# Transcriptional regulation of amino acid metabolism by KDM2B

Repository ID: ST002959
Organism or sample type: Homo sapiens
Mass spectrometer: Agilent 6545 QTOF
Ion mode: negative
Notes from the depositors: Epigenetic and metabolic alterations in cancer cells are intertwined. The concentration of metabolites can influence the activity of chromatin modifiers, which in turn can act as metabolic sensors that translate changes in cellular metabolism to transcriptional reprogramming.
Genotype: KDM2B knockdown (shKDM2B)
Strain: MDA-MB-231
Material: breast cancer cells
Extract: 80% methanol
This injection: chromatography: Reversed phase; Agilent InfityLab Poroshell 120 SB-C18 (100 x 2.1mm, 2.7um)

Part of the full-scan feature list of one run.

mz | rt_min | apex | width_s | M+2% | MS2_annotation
130.086 | 2.50 | 2.1e6 | 5 | - |
218.066 | 2.52 | 5.0e5 | 3 | - | C8H12NO6-
175.041 | 2.52 | 4.0e5 | 7 | - |
190.071 | 2.56 | 3.2e5 | 4 | - |
161.045 | 2.62 | 6.9e5 | 5 | - |
197.807 | 2.71 | 1.9e6 | 73 | - |
199.804 | 2.71 | 8.8e5 | 73 | - |
195.810 | 2.72 | 1.5e6 | 73 | - |
378.098 | 2.74 | 3.0e6 | 4 | 4 |
103.039 | 2.82 | 4.6e5 | 6 | - |
292.141 | 2.87 | 5.9e5 | 17 | 2 |
320.092 | 2.89 | 3.2e5 | 4 | - |
162.022 | 2.91 | 8.5e5 | 5 | - |
267.074 | 2.96 | 1.3e7 | 4 | 1 |
303.050 | 2.96 | 1.3e6 | 4 | 30 |
312.095 | 2.96 | 5.6e5 | 4 | - |
413.004 | 2.96 | 3.7e5 | 4 | 17 |
535.155 | 2.96 | 3.7e5 | 3 | 4 | C20H23N8O10-
282.084 | 2.98 | 1.1e6 | 4 | 1 |
192.033 | 3.05 | 1.2e6 | 5 | - |
207.836 | 3.05 | 5.0e5 | 55 | - |
205.839 | 3.06 | 5.5e5 | 62 | - |
201.124 | 3.13 | 3.2e5 | 4 | - |
190.928 | 3.17 | 3.2e6 | 59 | 7 |
180.899 | 3.17 | 7.0e5 | 59 | - |
146.937 | 3.18 | 1.4e6 | 59 | - |
131.034 | 3.35 | 8.8e5 | 4 | - |
348.088 | 3.35 | 5.7e5 | 4 | 4 |
222.040 | 3.39 | 8.8e5 | 4 | - | C10H8NO5-
115.039 | 3.47 | 1.8e6 | 6 | - |
147.967 | 3.57 | 5.3e5 | 5 | - |
211.873 | 3.60 | 3.4e5 | 59 | - |
207.931 | 3.67 | 3.6e5 | 11 | - |
192.033 | 3.69 | 7.1e5 | 5 | - |
177.020 | 3.82 | 9.1e5 | 181 | - |
299.973 | 3.82 | 3.5e5 | 6 | 30 |
164.071 | 3.83 | 7.4e6 | 4 | - |
310.002 | 3.83 | 1.4e6 | 6 | 11 |
429.076 | 3.83 | 8.3e5 | 4 | 19 |
145.030 | 3.85 | 5.2e5 | 175 | - |
101.004 | 3.85 | 5.0e5 | 216 | - |
235.072 | 3.90 | 3.9e5 | 4 | - |
180.899 | 3.94 | 4.3e5 | 38 | - |
131.034 | 4.04 | 4.5e5 | 5 | - |
287.088 | 4.05 | 3.9e5 | 3 | - |
217.119 | 4.06 | 6.2e5 | 4 | - |
244.130 | 4.10 | 7.6e5 | 4 | - | C10H18N3O4-
326.124 | 4.13 | 5.5e5 | 9 | - |
180.033 | 4.20 | 4.2e5 | 4 | - |
201.124 | 4.31 | 1.5e6 | 4 | - |
235.109 | 4.34 | 4.5e5 | 4 | - |
187.108 | 4.38 | 3.3e5 | 4 | - |
231.134 | 4.42 | 5.3e5 | 4 | - |
259.130 | 4.51 | 1.6e6 | 5 | - |
318.028 | 4.52 | 3.2e5 | 4 | 12 |
218.103 | 4.53 | 3.8e7 | 4 | 1 | C9H17NO5 [M-H]-
91.002 | 4.53 | 6.9e6 | 825 | - |
437.214 | 4.53 | 2.4e6 | 3 | 4 | C18H33N2O10-
254.080 | 4.53 | 2.3e6 | 4 | 32 |
197.807 | 4.53 | 1.6e6 | 68 | 42 |
195.810 | 4.53 | 1.2e6 | 68 | - |
378.945 | 4.53 | 7.8e5 | 4 | 95 |
286.091 | 4.53 | 3.7e5 | 4 | - | C10H17NNaO7-
342.968 | 4.53 | 3.3e5 | 3 | - |
245.114 | 4.56 | 7.5e5 | 5 | - |
195.031 | 4.85 | 1.0e6 | 248 | - |
251.104 | 4.87 | 5.2e5 | 4 | - |
278.115 | 4.90 | 3.2e5 | 4 | - | C13H16N3O4-
235.926 | 4.93 | 8.4e5 | 258 | - |
203.082 | 5.02 | 7.4e6 | 4 | - |
145.049 | 5.02 | 9.8e5 | 4 | - |
249.088 | 5.02 | 4.7e5 | 4 | - | C12H13N2O4-
271.070 | 5.02 | 3.3e5 | 4 | - |
407.172 | 5.03 | 8.2e5 | 3 | 3 | C22H23N4O4-
129.054 | 5.07 | 3.9e5 | 8 | - |
145.030 | 5.08 | 3.2e5 | 60 | - |
235.109 | 5.16 | 6.6e5 | 4 | - |
181.050 | 5.19 | 1.1e6 | 4 | - |
265.120 | 5.25 | 4.7e5 | 4 | - | C13H18N2O4 [M-H]-
190.054 | 5.36 | 1.4e6 | 4 | 4 |
293.115 | 5.36 | 9.9e5 | 4 | 1 |
375.171 | 5.51 | 5.6e5 | 4 | 4 | C15H27N4O5S-
176.038 | 5.58 | 1.2e6 | 4 | - |
342.088 | 5.60 | 1.5e6 | 4 | 4 | C12H16N5O5S-
229.156 | 5.60 | 1.1e6 | 4 | - |
129.054 | 5.81 | 1.1e7 | 5 | - |
333.092 | 5.86 | 3.1e5 | 4 | - |
178.050 | 6.01 | 1.3e6 | 4 | - |
165.018 | 6.19 | 4.5e5 | 5 | - |
129.054 | 6.22 | 1.1e7 | 5 | - |
651.293 | 6.23 | 5.7e5 | 4 | - |
440.133 | 6.31 | 1.4e6 | 4 | 3 |
407.193 | 6.35 | 3.2e5 | 4 | 2 | C19H27N4O6-
263.140 | 6.41 | 6.7e5 | 4 | 2 |
121.028 | 6.47 | 6.9e5 | 7 | - |
390.167 | 6.53 | 3.5e5 | 4 | 4 |
192.066 | 6.67 | 2.1e6 | 4 | - |
187.006 | 6.71 | 3.2e5 | 5 | - |
243.171 | 6.75 | 4.6e5 | 4 | - |
159.065 | 6.77 | 5.0e5 | 6 | - |
327.135 | 6.81 | 5.7e5 | 4 | - |
455.098 | 6.94 | 4.1e5 | 4 | 3 | flavin mononucleotide, C17H21N4O9P [M-H]-
165.018 | 7.15 | 5.6e5 | 4 | - |
243.171 | 7.16 | 1.6e6 | 4 | - | C12H23N2O3-
238.072 | 7.20 | 3.7e5 | 25 | - |
168.988 | 7.25 | 1.4e6 | 9 | 2 |
212.978 | 7.26 | 1.2e6 | 9 | - | C4HF7O2 [M-H]-
160.841 | 7.31 | 4.4e5 | 160 | - |
162.838 | 7.31 | 4.1e5 | 162 | - |
158.081 | 7.31 | 3.9e5 | 4 | - |
254.021 | 7.54 | 6.8e5 | 4 | - |
333.092 | 7.78 | 5.3e6 | 4 | 4 |
289.102 | 7.78 | 4.3e6 | 4 | - |
219.027 | 7.78 | 8.5e5 | 96 | - |
369.068 | 7.78 | 4.1e5 | 5 | 36 |
96.959 | 7.82 | 4.9e5 | 5 | - |
405.250 | 7.87 | 1.4e6 | 4 | 3 |
96.968 | 7.91 | 5.2e5 | 11 | - |
277.156 | 7.92 | 1.5e6 | 4 | 1 |
392.165 | 8.04 | 5.7e5 | 4 | 4 |
96.959 | 8.05 | 6.2e5 | 3 | - |
209.045 | 8.05 | 1.2e6 | 4 | - | C10H9O5-
277.156 | 8.05 | 3.9e5 | 4 | 1 |
219.030 | 8.13 | 2.5e6 | 11 | - |
96.959 | 8.15 | 4.9e5 | 14 | - |
96.968 | 8.19 | 5.0e5 | 9 | - |
138.018 | 8.19 | 4.3e5 | 7 | - |
682.770 | 8.41 | 3.2e5 | 4 | - |
202.108 | 8.46 | 4.8e5 | 5 | - |
173.081 | 8.47 | 1.2e6 | 7 | - | C8H13O4-
96.959 | 8.49 | 5.1e5 | 10 | - |
357.215 | 8.58 | 5.2e5 | 4 | - | C16H29N4O5-
96.968 | 8.61 | 5.0e5 | 5 | - |
171.065 | 8.67 | 9.5e6 | 4 | - | C8H11O4-
127.075 | 8.67 | 1.1e6 | 4 | - |
96.959 | 8.75 | 4.9e5 | 11 | - |
371.230 | 8.75 | 4.3e5 | 4 | - |
333.092 | 8.82 | 4.6e5 | 4 | - |
96.968 | 8.93 | 4.8e5 | 3 | - |
642.785 | 9.01 | 3.6e5 | 4 | - |
96.959 | 9.07 | 4.9e5 | 21 | - |
442.267 | 9.21 | 6.4e5 | 5 | 3 |
379.097 | 9.26 | 9.1e5 | 5 | - | C17H19N2O6S-
759.181 | 9.27 | 3.4e5 | 5 | 18 |
307.041 | 9.31 | 3.2e5 | 94 | - |
276.992 | 9.41 | 3.2e5 | 150 | - |
364.188 | 9.45 | 4.2e5 | 4 | 3 |
96.968 | 9.46 | 4.9e5 | 18 | - |
307.113 | 9.57 | 6.9e6 | 8 | 4 |
351.102 | 9.58 | 2.0e6 | 5 | - |
379.097 | 9.58 | 3.1e5 | 5 | - | C17H19N2O6S-
229.134 | 9.58 | 3.1e5 | 5 | - |
96.968 | 9.60 | 4.7e5 | 7 | - |
96.968 | 9.74 | 4.6e5 | 8 | - |
333.092 | 9.85 | 3.4e5 | 4 | - |
553.272 | 9.89 | 2.0e6 | 5 | 5 |
187.097 | 9.94 | 4.3e6 | 6 | - |
96.959 | 9.97 | 4.9e5 | 13 | - |
353.050 | 10.02 | 1.5e7 | 5 | 4 |
171.101 | 10.12 | 3.4e5 | 8 | - |
454.112 | 10.16 | 6.7e6 | 5 | 7 |
96.959 | 10.29 | 4.5e5 | 4 | - |
96.959 | 10.37 | 4.9e5 | 6 | - |
454.112 | 10.44 | 3.1e5 | 5 | 9 |
298.943 | 10.46 | 2.3e6 | 5 | - |
323.014 | 10.57 | 3.5e5 | 201 | - | C8H11F3O8P-
214.144 | 10.76 | 5.4e5 | 4 | - |
454.112 | 10.77 | 4.0e5 | 5 | 8 |
308.998 | 10.79 | 4.8e5 | 107 | - |
264.992 | 10.84 | 7.5e5 | 35 | - |
454.112 | 10.94 | 1.2e7 | 5 | 7 |
296.998 | 10.94 | 4.2e5 | 22 | - |
333.091 | 10.95 | 3.5e5 | 4 | - |
201.113 | 11.06 | 5.8e5 | 5 | - |
365.118 | 11.08 | 6.1e5 | 5 | 4 |
355.019 | 11.14 | 3.6e5 | 186 | - |
201.113 | 11.24 | 1.5e6 | 5 | - | Sebacic acid, C10H18O4 [M-H]-
723.429 | 11.40 | 8.3e5 | 4 | 9 |
373.011 | 11.40 | 5.0e5 | 146 | - |
341.004 | 11.42 | 4.9e5 | 93 | - |
291.007 | 11.79 | 5.2e5 | 21 | - |
358.995 | 11.82 | 3.5e5 | 97 | - |
296.998 | 11.88 | 3.6e5 | 18 | - |
228.160 | 11.89 | 3.1e6 | 5 | 1 |
259.001 | 11.98 | 4.5e5 | 15 | - |
256.985 | 12.01 | 6.5e5 | 11 | - |
259.155 | 12.13 | 3.2e5 | 5 | - |
173.117 | 12.18 | 5.0e5 | 5 | - |
370.961 | 12.26 | 3.3e5 | 4 | - |
405.016 | 12.34 | 3.7e5 | 142 | - |
215.128 | 12.35 | 1.4e6 | 5 | - |
514.285 | 12.45 | 1.3e6 | 5 | 4 |
275.058 | 12.46 | 3.2e5 | 121 | - |
251.096 | 12.50 | 3.3e5 | 4 | - |
357.062 | 12.52 | 4.5e5 | 4 | - |
314.989 | 12.53 | 7.4e5 | 8 | - |
251.128 | 12.57 | 5.8e5 | 3 | - | C14H19O4-
193.086 | 12.58 | 1.3e6 | 5 | - |
274.976 | 12.62 | 3.8e5 | 5 | - |
251.093 | 12.65 | 1.0e6 | 7 | - |
